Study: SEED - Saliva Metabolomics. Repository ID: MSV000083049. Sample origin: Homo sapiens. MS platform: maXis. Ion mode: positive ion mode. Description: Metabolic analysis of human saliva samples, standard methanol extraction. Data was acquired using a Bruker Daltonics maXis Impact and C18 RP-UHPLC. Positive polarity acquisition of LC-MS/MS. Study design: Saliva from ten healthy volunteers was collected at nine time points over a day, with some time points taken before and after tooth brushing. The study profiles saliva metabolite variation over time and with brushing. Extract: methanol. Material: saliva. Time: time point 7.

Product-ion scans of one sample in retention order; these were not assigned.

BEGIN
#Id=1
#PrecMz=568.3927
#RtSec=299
73.030 <120>
87.046 <167>
89.061 <538>
102.070 <229>
103.040 <103>
103.078 <451>
115.079 <150>
124.084 <247>
131.074 <110>
133.089 <999>
134.093 <103>
144.080 <196>
146.098 <103>
147.104 <258>
166.093 <114>
175.101 <129>
177.116 <733>
188.110 <94>
221.145 <148>
565.336 <258>
565.828 <270>
566.332 <96>
END

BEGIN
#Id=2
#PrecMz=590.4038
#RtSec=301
73.030 <65>
87.046 <276>
89.062 <759>
102.071 <152>
103.042 <121>
103.078 <357>
117.094 <76>
124.083 <190>
131.090 <74>
133.089 <999>
134.093 <64>
144.081 <228>
146.098 <162>
175.102 <65>
177.116 <375>
191.132 <89>
210.124 <86>
221.145 <123>
235.157 <71>
587.344 <316>
587.848 <184>
588.354 <134>
END

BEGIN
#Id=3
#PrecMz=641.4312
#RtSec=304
87.047 <166>
89.062 <380>
102.069 <61>
103.043 <85>
103.078 <183>
124.083 <263>
133.089 <999>
134.091 <67>
144.081 <181>
147.104 <187>
166.096 <120>
177.116 <610>
188.107 <131>
191.772 <62>
199.099 <85>
210.122 <79>
221.144 <119>
583.284 <137>
638.361 <62>
638.885 <63>
639.376 <207>
639.888 <99>
END

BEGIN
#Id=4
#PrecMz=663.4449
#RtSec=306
73.031 <130>
80.057 <93>
87.046 <240>
89.062 <677>
102.070 <230>
103.043 <110>
124.084 <250>
133.089 <999>
144.082 <160>
146.098 <176>
147.105 <148>
155.100 <88>
166.093 <93>
168.108 <71>
175.096 <82>
177.116 <581>
188.108 <75>
191.134 <127>
221.143 <156>
660.868 <99>
661.366 <98>
661.409 <93>
END

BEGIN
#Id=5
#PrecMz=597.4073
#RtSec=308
80.057 <90>
87.043 <91>
89.062 <342>
102.069 <186>
103.041 <163>
103.078 <334>
124.085 <121>
131.073 <94>
133.089 <999>
144.080 <130>
146.096 <180>
147.105 <352>
151.086 <132>
166.096 <94>
177.116 <556>
178.121 <102>
188.109 <167>
210.120 <106>
221.142 <150>
309.197 <95>
594.352 <95>
595.342 <94>
END

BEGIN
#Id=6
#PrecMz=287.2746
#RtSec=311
226.221 <999>
227.224 <114>
270.248 <174>
285.128 <46>
END

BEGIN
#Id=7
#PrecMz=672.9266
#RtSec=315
71.052 <45>
80.058 <50>
87.045 <93>
89.062 <360>
102.070 <133>
103.045 <54>
103.077 <106>
117.097 <57>
124.083 <139>
129.092 <63>
133.089 <999>
146.098 <79>
147.106 <122>
151.087 <71>
155.102 <72>
177.115 <351>
199.101 <50>
217.129 <63>
221.143 <115>
235.162 <69>
669.408 <44>
END

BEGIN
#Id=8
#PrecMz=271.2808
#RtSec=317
95.087 <40>
183.178 <105>
240.238 <999>
241.242 <157>
254.254 <90>
END

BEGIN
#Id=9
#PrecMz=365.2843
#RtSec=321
110.070 <46>
126.055 <237>
240.238 <720>
241.239 <258>
262.221 <305>
307.277 <999>
308.280 <180>
321.294 <46>
365.284 <337>
END

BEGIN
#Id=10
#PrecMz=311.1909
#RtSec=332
111.047 <104>
153.057 <131>
154.061 <52>
163.114 <45>
181.127 <75>
191.110 <115>
209.121 <999>
210.125 <85>
237.116 <220>
END

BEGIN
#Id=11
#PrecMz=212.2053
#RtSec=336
97.104 <73>
100.078 <58>
123.122 <46>
170.159 <205>
194.193 <50>
212.204 <999>
END

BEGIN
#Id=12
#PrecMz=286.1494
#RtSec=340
115.056 <220>
135.047 <377>
143.052 <186>
151.101 <59>
159.048 <63>
171.048 <192>
173.065 <95>
201.058 <999>
202.063 <110>
286.151 <156>
END

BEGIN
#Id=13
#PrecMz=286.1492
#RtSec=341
115.056 <208>
135.047 <257>
143.052 <185>
151.103 <55>
159.045 <61>
171.047 <160>
173.063 <85>
201.059 <999>
202.062 <82>
286.150 <118>
END

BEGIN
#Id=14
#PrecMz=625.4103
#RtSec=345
133.088 <40>
477.997 <49>
540.015 <126>
558.030 <51>
622.039 <999>
622.433 <80>
623.043 <265>
END

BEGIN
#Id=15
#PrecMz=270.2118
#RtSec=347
69.072 <88>
83.088 <999>
84.091 <53>
97.103 <231>
139.151 <158>
END

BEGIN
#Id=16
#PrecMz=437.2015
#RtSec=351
259.097 <27>
303.126 <241>
304.132 <33>
437.201 <999>
END

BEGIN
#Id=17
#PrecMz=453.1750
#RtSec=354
268.270 <999>
269.271 <221>
453.178 <206>
END

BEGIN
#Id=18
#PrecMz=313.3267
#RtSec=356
81.076 <48>
95.087 <45>
109.104 <57>
268.268 <999>
269.270 <170>
313.327 <113>
END

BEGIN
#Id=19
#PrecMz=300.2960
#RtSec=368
67.057 <66>
79.056 <77>
81.072 <91>
83.088 <58>
95.087 <113>
107.087 <49>
109.104 <55>
123.118 <111>
133.104 <88>
252.272 <497>
253.278 <55>
262.260 <43>
264.272 <418>
282.284 <999>
283.286 <85>
284.300 <54>
END

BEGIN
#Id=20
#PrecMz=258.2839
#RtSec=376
131.006 <90>
149.014 <72>
154.942 <50>
166.982 <59>
240.273 <344>
241.279 <73>
256.304 <999>
258.284 <794>
END

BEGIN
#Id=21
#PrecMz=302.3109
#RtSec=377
95.087 <76>
226.220 <999>
227.222 <90>
254.290 <128>
266.289 <45>
284.301 <134>
END

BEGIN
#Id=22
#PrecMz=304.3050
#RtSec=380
91.057 <702>
92.060 <76>
110.077 <39>
212.241 <751>
213.243 <87>
226.221 <57>
304.305 <999>
END

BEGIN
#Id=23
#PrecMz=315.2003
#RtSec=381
145.069 <87>
147.083 <98>
171.084 <132>
187.115 <999>
188.118 <54>
199.116 <141>
209.136 <44>
213.131 <154>
227.147 <67>
313.243 <51>
315.202 <53>
END

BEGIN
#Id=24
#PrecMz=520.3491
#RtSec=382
167.983 <81>
184.076 <999>
461.212 <134>
481.237 <108>
END

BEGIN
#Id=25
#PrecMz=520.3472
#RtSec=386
86.099 <43>
104.109 <216>
125.002 <61>
184.076 <999>
185.079 <64>
502.338 <46>
520.347 <170>
END

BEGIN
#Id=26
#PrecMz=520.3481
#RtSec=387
86.099 <60>
104.109 <268>
125.002 <94>
184.076 <999>
185.080 <56>
520.347 <111>
END

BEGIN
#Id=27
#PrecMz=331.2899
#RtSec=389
102.093 <393>
106.089 <545>
312.330 <999>
313.333 <565>
END

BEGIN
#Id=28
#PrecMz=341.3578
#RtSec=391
296.300 <999>
297.303 <182>
341.359 <137>
END

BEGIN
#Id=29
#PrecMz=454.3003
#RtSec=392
155.014 <43>
282.282 <126>
283.286 <40>
313.279 <999>
314.282 <265>
END

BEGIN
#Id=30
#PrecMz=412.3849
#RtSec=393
102.094 <131>
255.236 <755>
256.239 <145>
272.263 <157>
273.264 <42>
312.295 <999>
313.297 <194>
412.384 <453>
END

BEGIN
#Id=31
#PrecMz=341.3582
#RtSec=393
296.298 <999>
297.303 <171>
341.359 <135>
END

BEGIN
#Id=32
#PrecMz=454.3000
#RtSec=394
155.012 <81>
255.237 <99>
282.286 <171>
312.294 <121>
313.279 <999>
314.285 <207>
END

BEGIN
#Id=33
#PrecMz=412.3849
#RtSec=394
102.094 <164>
123.119 <78>
255.237 <699>
256.240 <179>
272.262 <162>
312.295 <999>
313.297 <150>
412.384 <358>
END

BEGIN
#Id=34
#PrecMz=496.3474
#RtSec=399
86.098 <44>
104.109 <224>
125.002 <65>
184.076 <999>
185.080 <63>
313.278 <45>
478.336 <47>
496.346 <130>
END

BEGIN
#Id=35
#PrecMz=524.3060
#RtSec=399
98.986 <64>
121.105 <67>
155.013 <175>
173.024 <86>
184.074 <59>
265.257 <77>
339.294 <999>
340.298 <253>
352.291 <69>
353.292 <50>
END

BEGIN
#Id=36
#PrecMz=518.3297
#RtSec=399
86.098 <52>
104.108 <300>
146.985 <203>
263.244 <50>
313.277 <249>
314.284 <46>
459.255 <999>
460.259 <264>
461.261 <61>
518.332 <114>
END

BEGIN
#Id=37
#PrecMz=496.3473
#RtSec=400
86.098 <51>
104.109 <251>
125.002 <95>
184.077 <999>
185.080 <68>
496.347 <119>
END

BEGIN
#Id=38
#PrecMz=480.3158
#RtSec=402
95.088 <48>
121.103 <41>
155.013 <47>
265.260 <71>
308.299 <141>
339.294 <999>
340.297 <257>
341.302 <44>
END

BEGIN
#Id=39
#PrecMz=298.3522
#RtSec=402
158.193 <183>
159.193 <17>
184.209 <16>
186.225 <176>
187.226 <22>
298.352 <999>
END

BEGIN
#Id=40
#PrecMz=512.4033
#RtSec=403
102.094 <76>
123.119 <157>
255.236 <455>
256.241 <77>
312.295 <999>
313.298 <234>
314.298 <43>
338.311 <47>
512.404 <221>
END

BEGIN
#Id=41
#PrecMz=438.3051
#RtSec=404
266.289 <999>
267.292 <260>
284.299 <225>
285.303 <68>
364.269 <50>
420.292 <74>
438.307 <60>
END

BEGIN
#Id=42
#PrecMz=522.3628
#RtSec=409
86.098 <53>
104.109 <215>
125.002 <75>
184.076 <999>
185.079 <64>
522.362 <152>
END

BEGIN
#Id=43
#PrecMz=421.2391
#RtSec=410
141.091 <50>
146.984 <633>
161.100 <51>
203.045 <110>
221.057 <307>
285.114 <67>
319.200 <69>
321.149 <720>
322.156 <93>
322.318 <59>
333.173 <40>
337.205 <48>
351.183 <64>
361.182 <42>
365.211 <40>
419.188 <949>
421.238 <999>
END

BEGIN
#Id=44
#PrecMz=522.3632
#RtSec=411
104.109 <343>
125.001 <54>
184.076 <999>
185.079 <106>
227.181 <60>
339.294 <69>
445.292 <41>
522.362 <128>
END

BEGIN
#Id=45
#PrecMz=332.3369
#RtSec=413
91.056 <465>
92.060 <53>
240.273 <999>
241.276 <70>
332.336 <779>
END

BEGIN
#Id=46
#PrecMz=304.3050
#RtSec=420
80.051 <239>
107.087 <12>
304.305 <999>
END

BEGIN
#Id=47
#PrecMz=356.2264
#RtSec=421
109.102 <53>
146.819 <50>
324.330 <999>
325.335 <250>
338.345 <149>
353.358 <66>
END

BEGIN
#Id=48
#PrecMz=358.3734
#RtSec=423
88.077 <25>
102.093 <28>
106.088 <77>
314.344 <24>
324.330 <19>
325.337 <72>
340.364 <111>
341.367 <68>
358.375 <999>
END

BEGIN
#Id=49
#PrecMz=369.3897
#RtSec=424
324.331 <999>
325.335 <199>
369.390 <200>
END

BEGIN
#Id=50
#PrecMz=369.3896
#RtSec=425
324.331 <999>
325.334 <212>
369.389 <155>
END

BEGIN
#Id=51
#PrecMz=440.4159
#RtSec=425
102.093 <106>
283.268 <692>
284.270 <119>
300.294 <149>
301.297 <42>
340.326 <999>
341.330 <283>
440.416 <480>
END

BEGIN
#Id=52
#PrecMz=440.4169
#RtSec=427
85.066 <63>
102.093 <177>
283.267 <744>
284.272 <223>
300.293 <98>
301.296 <72>
340.326 <999>
341.332 <285>
440.417 <568>
END

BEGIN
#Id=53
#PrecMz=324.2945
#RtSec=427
252.272 <126>
264.272 <999>
265.277 <114>
282.283 <46>
END

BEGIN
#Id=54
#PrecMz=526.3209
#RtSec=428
106.051 <55>
124.939 <76>
155.013 <205>
167.984 <261>
173.022 <232>
205.162 <76>
267.267 <53>
341.309 <999>
342.313 <307>
354.306 <150>
355.304 <47>
465.239 <749>
466.244 <152>
483.252 <66>
484.261 <61>
END

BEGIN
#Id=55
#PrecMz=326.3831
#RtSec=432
69.073 <10>
184.211 <12>
186.224 <225>
187.225 <20>
326.383 <999>
END

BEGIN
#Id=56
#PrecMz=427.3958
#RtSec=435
311.300 <253>
324.330 <999>
325.333 <276>
END

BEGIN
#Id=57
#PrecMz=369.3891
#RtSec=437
198.973 <43>
324.331 <999>
325.333 <205>
369.389 <145>
END

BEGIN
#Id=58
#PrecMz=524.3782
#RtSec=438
86.098 <48>
104.109 <251>
125.002 <72>
184.076 <999>
185.080 <63>
341.311 <47>
524.378 <167>
END

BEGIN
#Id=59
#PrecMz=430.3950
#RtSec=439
85.030 <241>
311.299 <999>
312.302 <209>
324.331 <113>
428.379 <207>
430.392 <86>
END

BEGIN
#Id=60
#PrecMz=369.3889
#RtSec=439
95.087 <48>
162.949 <94>
180.959 <63>
324.331 <999>
325.333 <266>
362.262 <46>
369.389 <155>
END
